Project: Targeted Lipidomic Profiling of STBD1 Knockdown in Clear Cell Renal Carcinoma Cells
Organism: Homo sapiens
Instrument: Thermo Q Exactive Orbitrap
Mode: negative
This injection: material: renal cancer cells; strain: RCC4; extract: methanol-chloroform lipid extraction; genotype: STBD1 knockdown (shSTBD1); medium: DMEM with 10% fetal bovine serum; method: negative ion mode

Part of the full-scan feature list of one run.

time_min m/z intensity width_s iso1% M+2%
20.63 1274.7249 3.5e4 14 - -
20.63 1206.7389 3.3e4 13 - -
20.63 824.8140 3.2e4 13 - -
20.63 992.7502 2.6e4 8 - -
20.63 803.8274 2.0e4 11 - -
20.63 939.7993 1.9e4 6 - -
20.65 458.8792 1.3e5 13 - -
20.65 390.8919 1.2e5 15 - -
20.65 322.9047 1.2e5 15 - -
20.65 254.9169 1.1e5 15 - -
20.65 1002.7785 1.1e5 10 - -
20.65 1070.7634 7.1e4 14 30 -
20.65 795.8364 5.6e4 11 - -
20.65 924.7640 4.4e4 8 - -
20.65 1138.7517 4.2e4 13 - -
20.65 727.8501 3.9e4 13 - -
20.65 856.7744 3.5e4 11 - -
20.65 600.8118 3.2e4 8 - -
20.65 720.8012 3.0e4 13 - -
20.65 1018.7520 2.6e4 13 - -
20.65 872.7592 2.5e4 13 - -
20.65 996.7646 2.5e4 15 - -
20.65 464.8357 2.4e4 10 - -
20.65 1008.7348 2.1e4 10 - -
20.65 628.8481 1.6e4 6 - -
20.65 1144.7047 1.5e4 6 - -
20.65 717.7941 1.5e4 10 - -
20.65 858.7729 1.2e4 11 - -
20.68 526.8669 1.5e5 11 - -
20.68 238.8916 5.4e4 13 - -
20.68 736.7863 4.3e4 8 - -
20.68 668.7988 3.8e4 8 - -
20.68 882.7785 3.4e4 10 - -
20.68 652.8131 3.2e4 11 - -
20.68 328.8611 3.0e4 8 - -
20.68 260.8737 3.0e4 10 - -
20.68 678.8165 2.8e4 16 - -
20.68 814.7909 2.7e4 16 - -
20.68 746.8048 2.6e4 15 - -
20.68 396.8489 2.4e4 14 - -
20.68 474.8532 2.1e4 8 - -
20.68 448.8509 1.9e4 15 - -
20.68 790.7871 1.8e4 5 - -
20.68 380.8634 1.4e4 11 - -
20.71 792.8016 2.6e4 16 - -
20.71 516.8383 2.4e4 10 - -
20.71 532.8237 2.3e4 10 - -
20.71 588.8385 2.1e4 16 - -
20.71 656.8273 2.1e4 13 - -
20.71 610.8291 1.8e4 25 - -
20.71 542.8411 1.8e4 13 - -
20.71 832.8081 1.4e4 8 - -
20.71 452.8627 1.3e4 13 - -
20.73 584.8262 3.1e4 13 - -
20.73 860.7865 2.3e4 15 - -
20.73 888.7964 1.7e4 8 - -
20.76 928.7752 2.1e4 18 - -
20.76 616.8467 2.1e4 26 - -
20.76 548.8591 1.6e4 17 - -
20.76 788.5458 1.3e4 32 - -
20.79 684.8340 2.5e4 14 - -
20.84 222.7913 1.5e4 41 - -
21.12 205.8396 9.8e4 6 - -
21.12 215.8684 9.4e4 4 - -
21.12 217.8656 6.1e4 4 - -
21.12 219.8454 5.5e4 4 - -
21.12 225.8973 3.6e4 4 - -
21.12 221.8425 3.5e4 4 - -
21.12 239.9494 3.3e4 4 - -
21.12 346.8725 3.2e4 4 - -
21.12 255.8224 2.9e4 5 - -
21.12 326.9040 2.5e4 11 - -
21.12 348.8700 2.5e4 5 - -
21.12 265.8514 2.0e4 7 - -
21.12 384.8628 1.8e4 4 - -
21.12 214.7831 1.7e4 5 - -
21.12 299.9198 1.6e4 5 - -
21.66 248.9867 1.8e4 14 - -
21.72 248.9863 1.8e4 4 - -
22.28 672.8000 1.2e4 41 - -
22.57 266.7408 1.3e4 8 - -
